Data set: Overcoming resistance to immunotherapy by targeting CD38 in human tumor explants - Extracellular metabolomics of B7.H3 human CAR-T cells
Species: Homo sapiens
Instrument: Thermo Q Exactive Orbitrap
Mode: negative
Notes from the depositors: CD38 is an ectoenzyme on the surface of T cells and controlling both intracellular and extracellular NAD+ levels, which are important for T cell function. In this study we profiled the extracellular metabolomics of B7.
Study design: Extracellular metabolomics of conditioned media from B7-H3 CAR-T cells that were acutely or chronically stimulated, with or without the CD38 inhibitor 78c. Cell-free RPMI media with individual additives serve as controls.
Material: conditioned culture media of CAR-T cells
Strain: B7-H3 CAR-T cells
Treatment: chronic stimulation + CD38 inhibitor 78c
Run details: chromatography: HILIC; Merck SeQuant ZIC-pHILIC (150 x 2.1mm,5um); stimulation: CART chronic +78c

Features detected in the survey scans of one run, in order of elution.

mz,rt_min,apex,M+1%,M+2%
219.077,2.19,3.3e5,-,-
263.067,2.19,3.2e5,-,-
415.067,2.19,3.2e5,-,-
263.576,2.19,3.0e5,-,-
233.038,2.19,2.9e5,-,-
190.144,2.19,2.9e5,-,-
230.012,2.19,2.7e5,-,-
152.108,2.21,1.4e6,-,-
473.203,2.21,1.1e6,28,-
215.092,2.21,1.0e6,-,-
149.060,2.21,6.8e5,-,-
477.118,2.21,6.4e5,-,-
145.052,2.21,6.4e5,-,-
167.071,2.21,4.8e5,-,-
132.056,2.21,4.8e5,-,-
154.022,2.21,4.5e5,-,-
462.285,2.21,4.1e5,-,-
548.146,2.21,3.8e5,-,-
121.052,2.21,3.5e5,-,-
317.114,2.21,3.2e5,-,-
230.639,2.21,3.2e5,-,-
171.067,2.21,3.1e5,-,-
178.050,2.21,3.1e5,-,-
321.072,2.21,3.0e5,-,-
185.082,2.21,3.0e5,-,-
122.036,2.21,2.7e5,-,-
236.092,2.23,1.2e6,-,-
213.124,2.23,8.4e5,-,-
588.177,2.23,5.0e5,-,-
185.027,2.23,4.6e5,-,-
175.024,2.23,4.4e5,-,-
151.984,2.23,3.3e5,-,-
474.076,2.23,2.7e5,-,-
202.108,2.25,2.5e6,11,-
129.050,2.25,7.7e5,-,-
135.050,2.25,6.1e5,-,-
135.060,2.25,5.3e5,-,-
391.081,2.27,1.2e6,14,-
166.070,2.27,8.7e5,-,-
136.053,2.29,5.9e5,-,-
